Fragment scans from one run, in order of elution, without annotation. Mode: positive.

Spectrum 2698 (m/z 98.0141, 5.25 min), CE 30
87.005: 999, 56.966: 347, 72.938: 270, 77.999: 233, 74.998: 139, 71.941: 72, 86.007: 51, 56.943: 49, 96.010: 21

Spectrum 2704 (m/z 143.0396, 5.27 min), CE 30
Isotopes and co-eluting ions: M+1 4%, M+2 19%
120.024: 999, 60.987: 523, 102.014: 457, 84.960: 357, 78.998: 194, 79.019: 136, 70.013: 100, 97.008: 72, 56.966: 41, 61.008: 25

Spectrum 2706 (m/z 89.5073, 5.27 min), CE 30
72.045: 999, 72.082: 43, 72.938: 41, 87.005: 38, 56.966: 35, 73.049: 34

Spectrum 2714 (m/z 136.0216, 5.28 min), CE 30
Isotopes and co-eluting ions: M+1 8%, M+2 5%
136.022: 999, 109.011: 28

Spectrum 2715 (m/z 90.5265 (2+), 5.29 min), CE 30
56.966: 999, 67.511: 158, 79.019: 133, 73.049: 86, 58.505: 76, 72.082: 74, 76.516: 35, 70.013: 29, 164.984: 28, 88.024: 23

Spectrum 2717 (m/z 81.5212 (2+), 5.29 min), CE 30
56.966: 999, 79.055: 454, 65.994: 362, 71.030: 126, 58.505: 101, 67.511: 86, 53.039: 63, 59.522: 62, 63.007: 51, 133.319: 47

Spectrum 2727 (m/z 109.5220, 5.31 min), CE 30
87.005: 999, 77.999: 240, 72.938: 53, 86.007: 47, 96.010: 40, 74.998: 29, 71.941: 22

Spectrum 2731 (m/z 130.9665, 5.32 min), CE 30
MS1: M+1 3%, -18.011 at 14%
87.005: 999, 113.964: 513, 77.999: 219, 72.938: 129, 88.005: 72, 112.967: 67, 96.010: 44, 89.941: 39, 71.941: 39, 71.930: 30

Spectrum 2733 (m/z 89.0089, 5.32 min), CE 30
72.045: 999, 72.938: 36, 87.005: 30

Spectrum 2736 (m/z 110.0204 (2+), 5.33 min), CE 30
87.005: 999, 113.964: 757, 77.999: 238, 131.974: 173, 86.506: 114, 112.967: 107, 72.938: 54, 87.506: 44, 96.010: 43, 74.998: 33

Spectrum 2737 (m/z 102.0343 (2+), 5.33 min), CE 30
56.966: 999, 79.019: 380, 70.013: 219, 74.097: 144, 67.511: 142, 58.505: 107, 88.024: 98, 60.987: 72, 58.066: 52, 78.998: 37

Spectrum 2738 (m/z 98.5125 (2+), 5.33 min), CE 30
113.964: 999, 87.005: 904, 56.966: 267, 81.071: 213, 72.938: 212, 131.974: 204, 112.967: 128, 86.506: 125, 77.999: 108, 74.998: 108

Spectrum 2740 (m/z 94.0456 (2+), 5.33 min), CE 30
71.030: 999, 71.530: 141, 62.025: 125, 80.035: 102, 59.522: 82, 82.014: 56, 100.025: 45, 72.029: 44, 82.538: 41, 58.999: 24

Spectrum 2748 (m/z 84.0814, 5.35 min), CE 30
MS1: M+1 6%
72.029: 999, 53.003: 758, 71.952: 535, 56.966: 482

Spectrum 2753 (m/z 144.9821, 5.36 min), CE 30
122.020: 999, 121.966: 690, 103.956: 553, 84.960: 404, 62.930: 368, 104.009: 271, 60.987: 222, 131.962: 25, 78.998: 22, 97.009: 21

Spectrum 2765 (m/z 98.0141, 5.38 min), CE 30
87.005: 999, 56.966: 330, 77.999: 263, 72.938: 201, 74.998: 113, 71.941: 63, 86.007: 61, 56.943: 25

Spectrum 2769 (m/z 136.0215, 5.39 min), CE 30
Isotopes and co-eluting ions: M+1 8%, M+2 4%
136.022: 999, 109.011: 20

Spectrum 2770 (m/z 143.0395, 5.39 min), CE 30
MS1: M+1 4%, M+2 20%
120.024: 999, 102.013: 456, 60.987: 433, 84.960: 327, 78.998: 182, 79.019: 160, 70.013: 104, 97.008: 58, 88.024: 52, 56.966: 45

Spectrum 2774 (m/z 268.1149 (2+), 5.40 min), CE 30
57.071: 999, 256.003: 603, 95.086: 549, 71.086: 527, 104.107: 391, 67.055: 335, 81.071: 283, 109.102: 272, 85.102: 252, 196.930: 241

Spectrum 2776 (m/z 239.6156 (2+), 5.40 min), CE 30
129.524: 999, 112.991: 785, 138.530: 763, 184.074: 709, 157.538: 242, 120.519: 240, 86.097: 232, 431.996: 177, 156.975: 164, 104.107: 156

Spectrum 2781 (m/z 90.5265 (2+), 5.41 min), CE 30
56.966: 999, 67.511: 127, 58.505: 100, 79.019: 82, 72.081: 76, 73.049: 67, 88.024: 65, 70.013: 33, 164.979: 32, 76.516: 27

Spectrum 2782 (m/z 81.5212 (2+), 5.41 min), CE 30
56.966: 999, 79.055: 595, 65.994: 465, 63.007: 139, 67.511: 132, 53.039: 94, 71.030: 82, 58.505: 78, 59.671: 64, 84.170: 59

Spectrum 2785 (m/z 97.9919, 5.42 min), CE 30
87.005: 999, 56.966: 373, 77.999: 257, 72.938: 210, 74.998: 107, 71.941: 104, 96.010: 33, 86.007: 23, 56.943: 23

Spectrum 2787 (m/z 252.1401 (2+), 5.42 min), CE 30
149.549: 999, 92.620: 417, 164.984: 383, 104.108: 360, 57.071: 266, 191.985: 245, 310.860: 240, 431.986: 237, 59.050: 236, 161.017: 227

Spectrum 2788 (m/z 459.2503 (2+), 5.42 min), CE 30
104.108: 999, 86.097: 178, 459.251: 64, 180.958: 48, 105.111: 44, 184.074: 29, 71.074: 21

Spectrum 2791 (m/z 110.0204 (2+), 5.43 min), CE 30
87.005: 999, 113.964: 744, 77.999: 222, 131.974: 164, 86.506: 133, 112.967: 115, 72.938: 53, 87.506: 49, 96.010: 40, 77.501: 36

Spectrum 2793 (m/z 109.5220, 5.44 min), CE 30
87.005: 999, 77.999: 262, 72.938: 60, 86.007: 43, 74.998: 37, 96.010: 32, 71.941: 22

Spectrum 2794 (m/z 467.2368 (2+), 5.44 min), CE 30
104.107: 999, 86.097: 342, 184.074: 268, 422.266: 105, 125.000: 80, 71.074: 53, 105.111: 46, 196.930: 35, 494.199: 31, 256.002: 27

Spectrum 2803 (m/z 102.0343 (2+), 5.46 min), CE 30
56.966: 999, 79.019: 381, 70.013: 196, 74.097: 186, 58.505: 122, 67.511: 118, 88.024: 111, 60.987: 59, 58.066: 48, 74.061: 34

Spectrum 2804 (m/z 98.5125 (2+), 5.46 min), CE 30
113.964: 999, 87.005: 839, 77.999: 241, 56.966: 218, 72.938: 194, 131.974: 194, 81.071: 176, 112.967: 98, 86.506: 96, 79.055: 81

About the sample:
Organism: Homo sapiens
Mass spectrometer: Thermo Q Exactive Orbitrap
Method: positive mode, reversed phase
Time: 24 h
Material: cultured cells
Strain: T24 bladder cancer cell line
Run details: treatment: Hypoxia plus glucose restriction; sample source: T24 cells
Title: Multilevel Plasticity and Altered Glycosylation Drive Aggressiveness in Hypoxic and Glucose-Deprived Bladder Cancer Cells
